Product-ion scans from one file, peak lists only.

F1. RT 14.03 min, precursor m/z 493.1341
peak_list = [(331.0810, 100), (493.1345, 25), (332.0882, 23), (333.0953, 4), (330.0742, 1)]
